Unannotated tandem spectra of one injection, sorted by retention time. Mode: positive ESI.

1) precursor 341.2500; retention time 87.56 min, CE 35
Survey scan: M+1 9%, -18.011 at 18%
(135.055,5%)
(299.198,5%)
(323.273,100%)

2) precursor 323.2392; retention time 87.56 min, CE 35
(268.179,100%)

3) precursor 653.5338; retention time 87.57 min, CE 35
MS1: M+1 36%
(323.333,7%)
(383.340,4%)
(403.331,6%)
(439.456,4%)
(603.346,6%)
(617.329,6%)
(634.672,14%)
(635.644,100%)

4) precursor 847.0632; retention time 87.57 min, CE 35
(291.258,30%)
(384.788,30%)
(437.265,86%)
(450.367,28%)
(533.569,26%)
(546.566,33%)
(565.497,29%)
(628.411,20%)
(639.017,21%)
(740.815,22%)
(777.398,27%)
(778.950,57%)
(793.812,58%)
(801.962,26%)
(810.901,74%)
(828.353,39%)
(829.400,100%)
(831.423,24%)

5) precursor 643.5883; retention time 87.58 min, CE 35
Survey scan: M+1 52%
(343.250,18%)
(392.206,24%)
(409.803,16%)
(411.272,26%)
(445.467,17%)
(545.695,25%)
(550.072,34%)
(554.572,28%)
(566.783,29%)
(579.447,25%)
(585.671,22%)
(598.068,26%)
(607.308,37%)
(611.892,24%)
(616.009,19%)
(621.091,30%)
(625.326,100%)
(626.251,46%)

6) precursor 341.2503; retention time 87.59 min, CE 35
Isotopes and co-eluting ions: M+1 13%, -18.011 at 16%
(121.087,4%)
(305.254,4%)
(323.269,100%)

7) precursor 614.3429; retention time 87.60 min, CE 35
(305.346,11%)
(331.260,17%)
(367.449,13%)
(372.443,11%)
(441.711,15%)
(453.133,13%)
(546.548,12%)
(553.535,13%)
(554.686,13%)
(556.581,11%)
(559.133,12%)
(567.691,44%)
(571.726,15%)
(582.834,16%)
(595.721,100%)
(596.708,36%)
(597.451,22%)
(605.187,18%)

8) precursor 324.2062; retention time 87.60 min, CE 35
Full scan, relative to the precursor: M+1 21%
(268.206,100%)

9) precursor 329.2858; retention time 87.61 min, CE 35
(251.090,6%)
(252.942,8%)
(255.008,4%)
(283.290,4%)
(293.275,6%)
(301.072,5%)
(311.294,100%)

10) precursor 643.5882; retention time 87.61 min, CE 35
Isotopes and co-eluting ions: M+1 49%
(335.372,13%)
(367.136,13%)
(425.268,13%)
(469.457,15%)
(514.240,11%)
(559.831,10%)
(569.464,20%)
(584.366,13%)
(595.360,15%)
(597.388,14%)
(600.862,10%)
(601.754,17%)
(620.651,12%)
(625.169,100%)
(626.695,13%)
(627.608,15%)
(628.870,26%)
(631.667,11%)

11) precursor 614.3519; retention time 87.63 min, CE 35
(235.159,9%)
(338.835,15%)
(393.266,14%)
(480.136,10%)
(499.387,11%)
(520.913,9%)
(529.274,15%)
(538.384,11%)
(551.260,11%)
(553.394,25%)
(559.431,8%)
(567.791,29%)
(568.594,13%)
(569.694,21%)
(570.605,18%)
(573.046,10%)
(595.679,65%)
(596.510,100%)

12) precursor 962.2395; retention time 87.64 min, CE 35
(279.009,52%)
(649.099,45%)
(650.084,50%)
(683.687,50%)
(697.693,28%)
(711.655,26%)
(737.778,27%)
(752.979,29%)
(789.658,26%)
(818.267,25%)
(888.581,24%)
(889.902,47%)
(902.005,29%)
(905.752,43%)
(915.920,47%)
(926.152,100%)
(943.275,35%)
(944.241,54%)

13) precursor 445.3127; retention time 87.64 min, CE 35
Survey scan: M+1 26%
(273.162,13%)
(317.227,15%)
(331.336,32%)
(333.098,8%)
(340.770,8%)
(353.389,13%)
(371.736,35%)
(372.838,9%)
(387.360,19%)
(389.466,16%)
(399.095,34%)
(403.690,12%)
(409.444,11%)
(417.163,8%)
(426.340,21%)
(427.372,100%)
(428.156,18%)
(429.157,58%)

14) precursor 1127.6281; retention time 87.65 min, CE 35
(582.724,15%)
(728.962,18%)
(844.880,16%)
(852.879,17%)
(940.251,11%)
(982.779,26%)
(993.404,100%)
(1009.480,13%)
(1023.588,20%)
(1081.350,66%)
(1082.509,29%)
(1084.778,15%)
(1091.449,39%)
(1109.980,36%)
(1111.536,28%)

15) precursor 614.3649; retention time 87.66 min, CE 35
(276.148,13%)
(304.153,13%)
(327.305,16%)
(355.013,16%)
(369.946,21%)
(411.211,22%)
(479.352,12%)
(541.348,20%)
(557.048,13%)
(567.607,23%)
(568.404,17%)
(573.150,13%)
(581.379,23%)
(582.427,14%)
(595.526,100%)
(596.338,50%)
(597.068,58%)
(605.065,30%)

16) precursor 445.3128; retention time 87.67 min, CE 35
(270.338,10%)
(271.137,8%)
(273.180,7%)
(331.356,21%)
(341.163,19%)
(369.399,8%)
(371.140,16%)
(371.952,18%)
(381.167,7%)
(385.072,6%)
(389.139,17%)
(399.289,25%)
(401.352,14%)
(404.022,16%)
(417.191,7%)
(427.189,100%)
(429.071,23%)
(436.460,9%)

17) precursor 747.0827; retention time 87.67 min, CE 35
(306.258,8%)
(361.387,13%)
(464.948,7%)
(493.340,9%)
(619.030,9%)
(649.841,13%)
(655.077,8%)
(658.563,9%)
(673.471,8%)
(699.258,9%)
(701.142,8%)
(703.754,15%)
(705.477,9%)
(710.378,19%)
(719.573,18%)
(723.738,15%)
(728.382,100%)
(729.536,38%)

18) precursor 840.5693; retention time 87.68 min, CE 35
(277.198,18%)
(308.975,7%)
(397.386,9%)
(409.272,7%)
(508.424,12%)
(529.086,12%)
(559.395,11%)
(700.667,14%)
(723.697,10%)
(740.861,30%)
(741.500,9%)
(765.059,11%)
(779.882,12%)
(795.074,14%)
(804.556,8%)
(822.075,21%)
(823.387,100%)
(826.754,7%)

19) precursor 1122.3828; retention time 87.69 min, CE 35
(646.067,6%)
(666.986,8%)
(765.975,12%)
(767.233,6%)
(778.258,18%)
(779.252,10%)
(790.241,9%)
(878.317,14%)
(879.039,6%)
(887.874,11%)
(890.113,27%)
(893.818,6%)
(990.112,100%)
(991.208,22%)
(1061.691,6%)
(1086.242,8%)
(1107.416,16%)
(1114.694,5%)

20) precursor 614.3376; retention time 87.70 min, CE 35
(282.735,15%)
(295.057,16%)
(379.390,19%)
(395.264,14%)
(410.497,14%)
(479.430,16%)
(507.083,14%)
(509.725,19%)
(525.694,15%)
(533.264,14%)
(555.919,13%)
(567.487,62%)
(568.287,40%)
(569.354,23%)
(593.383,17%)
(595.510,68%)
(596.392,100%)
(597.482,34%)

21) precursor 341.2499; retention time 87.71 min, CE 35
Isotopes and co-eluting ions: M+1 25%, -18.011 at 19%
(108.877,5%)
(307.176,6%)
(314.379,18%)
(325.281,100%)

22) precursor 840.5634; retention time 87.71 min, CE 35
(259.058,8%)
(299.088,6%)
(305.323,5%)
(355.270,6%)
(455.066,6%)
(491.470,5%)
(524.736,5%)
(529.566,7%)
(534.206,5%)
(586.618,6%)
(629.300,6%)
(637.474,4%)
(698.153,5%)
(740.603,18%)
(779.601,5%)
(821.540,10%)
(823.460,100%)
(830.256,6%)

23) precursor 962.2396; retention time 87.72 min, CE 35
(293.034,34%)
(339.971,21%)
(438.504,20%)
(654.582,58%)
(657.240,51%)
(673.982,26%)
(717.743,41%)
(771.666,32%)
(821.829,25%)
(836.682,22%)
(900.555,53%)
(915.931,36%)
(923.826,37%)
(929.684,63%)
(935.470,21%)
(937.936,77%)
(943.623,100%)
(944.839,66%)

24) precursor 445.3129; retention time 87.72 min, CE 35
(227.197,16%)
(239.902,17%)
(270.250,29%)
(273.279,18%)
(287.084,15%)
(331.332,36%)
(339.331,16%)
(341.037,25%)
(357.220,18%)
(371.935,40%)
(383.334,17%)
(389.358,35%)
(399.139,48%)
(409.247,37%)
(426.838,54%)
(427.443,100%)
(428.500,28%)
(429.212,76%)

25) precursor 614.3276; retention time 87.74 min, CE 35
(331.072,9%)
(335.383,11%)
(339.338,11%)
(390.800,10%)
(427.781,9%)
(469.506,9%)
(525.682,16%)
(533.929,11%)
(545.735,10%)
(549.128,11%)
(564.797,11%)
(567.568,17%)
(568.365,17%)
(572.797,16%)
(595.398,74%)
(596.566,100%)
(597.594,14%)
(605.494,23%)

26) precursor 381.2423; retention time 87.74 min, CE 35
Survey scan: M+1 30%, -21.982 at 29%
(321.353,6%)
(363.284,100%)

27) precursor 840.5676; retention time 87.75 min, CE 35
(265.117,4%)
(309.264,5%)
(321.210,9%)
(359.283,4%)
(556.362,5%)
(604.376,5%)
(700.698,5%)
(711.185,9%)
(740.483,6%)
(779.311,5%)
(794.136,10%)
(802.279,15%)
(804.392,6%)
(821.204,8%)
(823.394,100%)

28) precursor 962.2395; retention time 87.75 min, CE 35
(316.302,43%)
(444.359,23%)
(469.189,26%)
(743.688,29%)
(817.255,45%)
(847.765,44%)
(852.654,26%)
(879.759,23%)
(901.786,33%)
(914.937,24%)
(915.756,79%)
(926.367,38%)
(938.990,47%)
(943.760,100%)
(944.408,21%)
(945.127,55%)
(948.688,31%)
(952.722,22%)

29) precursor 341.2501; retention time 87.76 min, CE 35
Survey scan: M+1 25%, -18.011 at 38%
(109.028,5%)
(122.963,4%)
(249.182,4%)
(307.254,11%)
(315.333,4%)
(325.282,100%)

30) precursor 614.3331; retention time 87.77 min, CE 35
(252.020,14%)
(325.286,25%)
(448.252,12%)
(521.862,16%)
(525.542,23%)
(545.701,15%)
(554.323,16%)
(561.149,15%)
(567.685,38%)
(568.832,38%)
(569.458,15%)
(570.439,15%)
(572.906,16%)
(582.370,15%)
(586.953,19%)
(595.454,84%)
(596.400,100%)
(597.237,13%)

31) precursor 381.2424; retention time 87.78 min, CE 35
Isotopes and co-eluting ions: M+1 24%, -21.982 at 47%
(320.966,5%)
(363.253,100%)
(372.168,8%)

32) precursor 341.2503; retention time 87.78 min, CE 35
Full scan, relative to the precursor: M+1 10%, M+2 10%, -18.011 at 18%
(301.194,6%)
(307.319,8%)
(324.351,28%)
(325.250,100%)

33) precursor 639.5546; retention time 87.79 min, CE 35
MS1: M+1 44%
(311.251,11%)
(313.091,6%)
(386.242,6%)
(387.267,29%)
(389.316,56%)
(406.237,13%)
(406.977,28%)
(467.336,10%)
(513.605,9%)
(521.406,6%)
(548.880,7%)
(574.340,6%)
(581.819,10%)
(607.558,12%)
(611.427,9%)
(620.744,23%)
(621.529,100%)
(622.417,7%)

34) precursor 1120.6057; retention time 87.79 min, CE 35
(449.525,19%)
(463.693,21%)
(507.949,79%)
(683.769,31%)
(699.499,33%)
(711.312,26%)
(758.539,30%)
(772.633,19%)
(804.356,33%)
(865.829,33%)
(937.477,18%)
(990.057,100%)
(1018.975,23%)
(1033.149,28%)
(1049.081,24%)
(1066.678,53%)
(1101.640,32%)
(1103.292,20%)

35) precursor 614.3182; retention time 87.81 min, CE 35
(295.278,30%)
(483.401,42%)
(509.567,20%)
(525.791,20%)
(551.407,25%)
(554.554,28%)
(561.008,20%)
(567.399,20%)
(569.604,29%)
(571.799,31%)
(578.554,42%)
(579.892,24%)
(582.111,20%)
(584.882,23%)
(595.433,94%)
(596.533,100%)
(597.616,26%)
(607.869,26%)

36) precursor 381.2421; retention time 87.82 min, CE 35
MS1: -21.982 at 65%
(335.183,6%)
(363.297,100%)
(372.086,5%)

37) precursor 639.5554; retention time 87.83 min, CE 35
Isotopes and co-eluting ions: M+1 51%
(313.182,15%)
(371.307,41%)
(372.040,15%)
(386.465,14%)
(387.434,28%)
(389.280,84%)
(406.669,31%)
(407.296,21%)
(507.093,15%)
(551.353,19%)
(581.745,17%)
(592.914,41%)
(602.392,15%)
(607.234,19%)
(611.732,37%)
(620.891,92%)
(621.673,100%)
(622.457,44%)

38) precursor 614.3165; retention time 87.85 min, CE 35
(305.835,16%)
(309.360,12%)
(366.819,11%)
(442.300,12%)
(469.422,13%)
(478.430,14%)
(479.248,19%)
(507.360,22%)
(541.096,14%)
(567.928,34%)
(578.904,18%)
(595.677,100%)
(596.576,80%)
(597.521,13%)
(604.321,11%)
(604.987,13%)
(605.814,15%)
(611.058,11%)

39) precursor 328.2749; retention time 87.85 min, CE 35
(129.003,5%)
(228.177,7%)
(250.290,8%)
(282.264,5%)
(292.224,4%)
(309.263,22%)
(310.271,100%)

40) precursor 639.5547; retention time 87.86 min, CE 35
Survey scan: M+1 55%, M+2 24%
(233.009,4%)
(254.947,6%)
(264.179,5%)
(369.396,5%)
(371.229,8%)
(387.403,10%)
(388.400,13%)
(389.377,38%)
(406.322,11%)
(407.013,19%)
(520.843,6%)
(551.279,6%)
(593.194,6%)
(603.640,5%)
(605.339,6%)
(611.532,9%)
(621.264,100%)
(622.219,6%)

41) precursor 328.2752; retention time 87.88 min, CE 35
(128.950,7%)
(131.049,4%)
(213.125,5%)
(214.105,5%)
(227.185,5%)
(228.171,6%)
(249.249,9%)
(250.236,7%)
(282.284,8%)
(309.379,42%)
(310.319,100%)

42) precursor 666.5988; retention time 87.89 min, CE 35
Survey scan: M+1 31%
(237.147,13%)
(388.468,19%)
(465.463,15%)
(478.422,24%)
(539.656,14%)
(542.390,24%)
(561.068,15%)
(606.488,16%)
(617.605,14%)
(621.798,14%)
(624.097,17%)
(631.108,37%)
(637.695,14%)
(638.621,19%)
(647.883,29%)
(648.693,100%)
(649.358,17%)
(650.588,23%)

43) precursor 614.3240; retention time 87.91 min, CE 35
(211.240,16%)
(269.060,20%)
(293.259,19%)
(295.257,14%)
(358.852,17%)
(376.206,14%)
(455.534,15%)
(483.327,17%)
(519.446,13%)
(554.142,54%)
(555.534,15%)
(567.536,56%)
(576.003,15%)
(578.194,32%)
(595.641,59%)
(596.498,100%)
(597.416,62%)
(598.479,16%)

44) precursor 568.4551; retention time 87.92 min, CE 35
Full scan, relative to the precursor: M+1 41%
(368.396,100%)
(550.519,5%)

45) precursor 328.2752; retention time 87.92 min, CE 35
(129.014,5%)
(143.104,4%)
(214.154,4%)
(249.226,4%)
(250.243,8%)
(282.305,6%)
(309.202,22%)
(310.268,100%)

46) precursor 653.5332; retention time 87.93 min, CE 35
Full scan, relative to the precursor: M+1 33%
(389.354,4%)
(494.412,6%)
(547.470,5%)
(635.173,51%)
(635.788,100%)

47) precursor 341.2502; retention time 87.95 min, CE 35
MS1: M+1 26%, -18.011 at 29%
(121.057,5%)
(135.096,5%)
(247.306,8%)
(299.236,4%)
(323.359,100%)

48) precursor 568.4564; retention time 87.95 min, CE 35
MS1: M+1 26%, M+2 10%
(368.383,100%)

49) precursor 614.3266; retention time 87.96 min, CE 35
(339.391,15%)
(367.335,33%)
(416.070,17%)
(425.473,19%)
(523.619,15%)
(553.447,28%)
(554.290,22%)
(555.434,18%)
(567.562,46%)
(568.283,28%)
(569.504,21%)
(571.022,22%)
(577.617,18%)
(578.616,16%)
(582.004,31%)
(595.534,100%)
(596.326,87%)
(597.279,37%)

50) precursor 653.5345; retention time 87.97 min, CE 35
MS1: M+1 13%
(323.025,10%)
(385.428,4%)
(389.402,7%)
(403.312,5%)
(407.270,5%)
(443.470,4%)
(453.234,6%)
(634.938,23%)
(635.631,100%)

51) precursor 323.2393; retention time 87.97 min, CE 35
(121.130,17%)
(134.982,10%)
(143.016,9%)
(149.059,11%)
(166.922,12%)
(169.110,22%)
(183.057,24%)
(197.133,17%)
(235.106,9%)
(247.245,33%)
(249.163,10%)
(263.294,10%)
(265.268,13%)
(268.117,12%)
(277.284,15%)
(287.289,10%)
(295.174,10%)
(305.268,100%)

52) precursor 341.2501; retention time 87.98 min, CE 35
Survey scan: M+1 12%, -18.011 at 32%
(135.079,7%)
(247.251,10%)
(299.221,4%)
(305.348,4%)
(323.235,100%)

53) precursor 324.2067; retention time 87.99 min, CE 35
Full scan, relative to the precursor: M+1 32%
(268.173,100%)

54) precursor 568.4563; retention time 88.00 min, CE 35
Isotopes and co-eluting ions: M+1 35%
(311.314,9%)
(368.393,100%)
(369.389,27%)

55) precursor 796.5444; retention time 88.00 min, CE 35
(277.287,10%)
(331.060,7%)
(417.465,7%)
(420.240,6%)
(505.398,6%)
(587.724,10%)
(593.926,6%)
(609.477,7%)
(706.893,9%)
(735.499,9%)
(736.251,6%)
(750.837,10%)
(760.396,9%)
(764.067,9%)
(766.612,6%)
(778.326,40%)
(779.448,100%)
(787.350,15%)

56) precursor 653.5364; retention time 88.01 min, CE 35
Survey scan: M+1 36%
(387.194,5%)
(401.391,5%)
(403.468,6%)
(406.863,4%)
(425.505,5%)
(607.052,5%)
(635.065,35%)
(635.674,100%)

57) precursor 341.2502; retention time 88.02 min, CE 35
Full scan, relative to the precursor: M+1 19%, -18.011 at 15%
(121.042,4%)
(135.106,4%)
(247.239,9%)
(299.229,6%)
(323.241,100%)

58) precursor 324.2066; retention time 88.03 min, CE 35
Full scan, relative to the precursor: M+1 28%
(268.179,100%)

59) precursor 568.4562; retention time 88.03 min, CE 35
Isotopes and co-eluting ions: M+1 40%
(311.356,9%)
(368.404,100%)
(369.383,30%)

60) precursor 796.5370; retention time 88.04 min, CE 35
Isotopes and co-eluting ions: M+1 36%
(277.197,10%)
(309.176,8%)
(322.938,5%)
(353.152,4%)
(410.242,4%)
(485.490,7%)
(535.505,4%)
(541.060,6%)
(560.977,7%)
(578.921,4%)
(647.402,5%)
(667.379,6%)
(750.444,11%)
(755.135,5%)
(760.515,9%)
(779.308,100%)

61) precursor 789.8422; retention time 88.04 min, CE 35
(293.105,28%)
(435.387,13%)
(445.421,17%)
(512.257,15%)
(577.383,17%)
(620.197,26%)
(632.864,15%)
(638.031,31%)
(645.698,26%)
(655.669,33%)
(733.325,30%)
(744.168,23%)
(753.837,20%)
(757.777,13%)
(769.363,14%)
(771.597,100%)
(772.251,82%)
(772.894,44%)

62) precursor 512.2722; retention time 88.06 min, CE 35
(242.839,16%)
(251.164,9%)
(344.232,12%)
(351.168,12%)
(391.364,10%)
(412.425,18%)
(449.474,12%)
(451.475,11%)
(452.462,8%)
(454.133,13%)
(463.383,14%)
(468.035,17%)
(470.854,15%)
(476.324,8%)
(484.000,16%)
(493.544,45%)
(494.383,100%)
(495.373,27%)

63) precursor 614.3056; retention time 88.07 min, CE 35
(249.162,17%)
(287.277,21%)
(324.808,14%)
(491.765,16%)
(553.267,15%)
(554.353,13%)
(555.374,15%)
(567.862,39%)
(569.103,30%)
(572.889,27%)
(577.265,18%)
(578.154,30%)
(582.826,18%)
(593.839,20%)
(595.252,39%)
(596.345,100%)
(597.513,21%)
(606.066,15%)

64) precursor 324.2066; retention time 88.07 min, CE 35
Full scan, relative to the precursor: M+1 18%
(268.187,100%)

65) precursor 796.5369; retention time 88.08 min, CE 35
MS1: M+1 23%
(309.170,6%)
(321.189,7%)
(390.761,5%)
(397.187,5%)
(491.511,6%)
(506.203,10%)
(545.725,5%)
(554.067,6%)
(560.205,5%)
(613.573,6%)
(660.211,5%)
(666.759,9%)
(691.060,9%)
(762.449,5%)
(768.211,8%)
(776.634,5%)
(778.901,29%)
(779.554,100%)

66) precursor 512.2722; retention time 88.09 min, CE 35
(259.095,9%)
(391.266,10%)
(409.748,9%)
(425.499,11%)
(428.463,13%)
(445.424,9%)
(449.323,33%)
(466.261,22%)
(468.242,18%)
(470.981,23%)
(476.450,17%)
(481.439,15%)
(493.560,29%)
(494.442,100%)
(495.343,23%)
(498.189,11%)
(500.926,9%)
(503.095,21%)

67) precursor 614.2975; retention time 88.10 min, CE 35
(289.308,14%)
(435.389,14%)
(483.293,22%)
(502.337,16%)
(512.618,16%)
(551.654,16%)
(553.410,16%)
(554.386,16%)
(567.554,76%)
(568.330,35%)
(569.245,14%)
(572.952,24%)
(578.675,33%)
(582.724,14%)
(594.818,24%)
(596.092,100%)
(596.836,41%)
(597.445,29%)

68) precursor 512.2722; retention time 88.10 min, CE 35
(248.954,14%)
(325.146,28%)
(341.233,14%)
(343.083,17%)
(349.035,14%)
(355.305,17%)
(437.134,15%)
(439.234,20%)
(453.306,31%)
(457.300,19%)
(459.212,21%)
(467.017,17%)
(469.303,17%)
(481.234,17%)
(494.397,66%)
(495.394,100%)
(496.553,12%)
(510.258,18%)

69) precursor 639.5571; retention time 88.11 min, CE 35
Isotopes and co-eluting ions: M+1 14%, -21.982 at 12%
(369.428,28%)
(371.354,27%)
(387.040,30%)
(389.315,85%)
(390.458,17%)
(403.353,11%)
(404.427,20%)
(406.955,99%)
(407.855,23%)
(594.241,20%)
(598.485,12%)
(599.138,12%)
(608.485,11%)
(611.492,18%)
(612.699,30%)
(621.645,100%)
(622.656,80%)
(623.394,39%)

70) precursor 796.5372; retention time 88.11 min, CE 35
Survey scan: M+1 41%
(277.222,10%)
(279.130,7%)
(321.388,8%)
(353.212,9%)
(407.369,6%)
(515.567,6%)
(541.375,5%)
(553.575,8%)
(657.375,6%)
(667.777,7%)
(691.585,8%)
(735.300,6%)
(761.965,7%)
(769.557,6%)
(779.434,100%)
(780.452,54%)
(788.026,8%)
(788.958,7%)

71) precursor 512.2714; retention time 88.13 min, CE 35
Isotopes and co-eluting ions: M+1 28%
(251.150,7%)
(296.226,8%)
(331.113,8%)
(353.378,9%)
(366.296,15%)
(410.336,8%)
(445.709,9%)
(452.308,8%)
(463.290,8%)
(465.878,13%)
(466.793,8%)
(468.138,15%)
(474.826,6%)
(476.383,9%)
(489.331,6%)
(493.460,29%)
(494.359,100%)
(495.362,17%)

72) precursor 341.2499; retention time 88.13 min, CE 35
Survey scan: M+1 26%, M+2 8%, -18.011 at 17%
(307.325,8%)
(325.326,100%)

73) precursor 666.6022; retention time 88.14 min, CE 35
(372.260,26%)
(384.198,21%)
(394.469,23%)
(422.436,23%)
(443.165,20%)
(465.260,35%)
(472.552,24%)
(562.348,35%)
(597.599,32%)
(611.624,24%)
(622.048,21%)
(624.915,51%)
(629.330,43%)
(635.852,26%)
(648.480,100%)
(649.445,95%)
(651.097,30%)
(656.830,23%)

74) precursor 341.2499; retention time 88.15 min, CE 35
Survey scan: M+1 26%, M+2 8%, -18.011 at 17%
(121.052,4%)
(135.132,7%)
(300.325,6%)
(314.379,17%)
(323.264,72%)
(324.291,100%)

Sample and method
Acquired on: LTQ-FT (Thermo Fisher Scientific)
Sample: a blank or control run
Title: LC-MS analysis of parsley
